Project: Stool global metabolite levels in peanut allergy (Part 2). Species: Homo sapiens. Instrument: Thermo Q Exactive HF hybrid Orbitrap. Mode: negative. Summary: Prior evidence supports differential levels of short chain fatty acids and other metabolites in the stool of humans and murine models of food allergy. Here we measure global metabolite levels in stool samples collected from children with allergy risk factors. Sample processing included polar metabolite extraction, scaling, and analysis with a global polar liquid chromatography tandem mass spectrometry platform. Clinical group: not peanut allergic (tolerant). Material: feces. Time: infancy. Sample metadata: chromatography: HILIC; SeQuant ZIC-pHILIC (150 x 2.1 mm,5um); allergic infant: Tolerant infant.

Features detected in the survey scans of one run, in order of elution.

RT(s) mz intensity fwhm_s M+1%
690 127.0503 5.5e4 13 -
690 385.1352 4.8e4 8 -
690 442.1025 4.4e4 15 -
690 325.1252 4.1e4 14 -
692 167.0431 8.1e4 11 -
692 270.0764 7.0e4 8 -
692 304.1149 6.4e4 20 -
692 115.0392 4.4e4 7 -
693 145.0933 5.3e4 12 -
693 464.1070 5.0e4 11 -
693 289.1041 4.8e4 21 -
693 295.0933 4.8e4 13 -
693 313.1185 4.4e4 11 -
693 96.9751 4.1e4 37 -
694 123.9816 3.0e5 10 -
694 144.9749 2.1e5 19 -
694 95.9790 1.1e5 21 -
694 268.0861 9.9e4 16 -
694 223.1084 7.2e4 16 -
694 207.5792 5.1e4 12 -
696 144.0663 7.9e4 6 -
696 129.0185 4.3e4 21 -
696 129.0914 4.1e4 15 -
697 164.0710 2.0e5 17 -
697 326.1091 1.5e5 17 9
697 265.0830 1.1e5 19 -
697 309.0828 6.8e4 29 -
697 219.0506 6.3e4 25 -
697 119.0342 6.1e4 17 -
697 474.1757 5.0e4 8 -
697 280.0496 4.7e4 18 -
697 232.0460 4.5e4 19 -
697 353.0727 4.5e4 21 -
698 200.0560 2.5e5 36 -
698 293.0423 1.5e5 12 -
698 316.1150 7.5e4 24 -
698 248.0772 7.0e4 19 -
698 173.0561 5.7e4 18 -
698 402.1512 5.6e4 10 -
698 350.1645 4.3e4 14 -
698 239.0769 4.3e4 12 -
700 131.0454 1.4e5 15 -
700 416.1671 8.8e4 8 -
700 94.9960 7.8e4 10 -
700 223.0455 7.3e4 8 -
700 297.0826 7.2e4 13 -
700 191.0196 7.2e4 9 -
700 391.1358 5.2e4 8 -
700 74.9896 4.6e4 14 -
700 275.0889 4.5e4 7 -
700 255.0544 4.2e4 9 -
700 107.8897 4.2e4 13 -
700 303.0720 4.0e4 13 -
702 240.0511 3.2e5 14 15
702 349.0885 2.6e5 22 15
702 234.0614 1.9e5 18 -
702 557.1886 1.3e5 16 -
702 151.0391 1.2e5 31 -
702 145.9806 9.7e4 18 -
702 76.9689 8.3e4 30 -
702 266.0879 8.3e4 7 -
702 250.0931 6.6e4 14 -
702 203.0556 6.1e4 15 -
702 459.1522 5.9e4 13 -
702 333.0937 5.8e4 14 -
702 225.0070 5.7e4 14 -
702 126.0552 5.3e4 21 -
702 163.0240 5.0e4 17 -
702 145.9761 5.0e4 10 -
702 371.1126 4.8e4 10 -
702 288.0642 4.7e4 25 -
702 278.0337 4.7e4 11 -
702 146.0180 4.4e4 13 -
703 349.1614 3.1e5 16 -
703 143.1071 2.0e5 186 -
703 122.5444 1.8e5 8 -
703 698.2620 1.8e5 11 38
703 101.0597 1.3e5 14 -
703 243.0178 1.1e5 13 -
703 288.0559 1.1e5 51 -
703 227.0559 1.1e5 11 -
703 258.0382 1.0e5 15 -
703 173.0924 9.9e4 16 -
703 237.0612 9.3e4 27 -
703 129.0546 9.0e4 10 -
703 94.9627 7.9e4 41 -
703 145.0503 7.8e4 10 -
703 159.0769 7.5e4 15 -
703 501.1455 7.4e4 11 -
703 146.0718 7.3e4 7 -
703 321.0940 6.9e4 8 -
703 78.9579 6.6e4 12 -
703 302.0550 6.3e4 8 -
703 318.1302 6.2e4 13 -
703 146.0229 5.9e4 13 -
703 223.0279 5.8e4 8 -
703 241.0461 5.7e4 10 -
703 325.0776 5.7e4 22 -
703 256.0573 5.6e4 13 -
703 80.9640 5.6e4 7 -
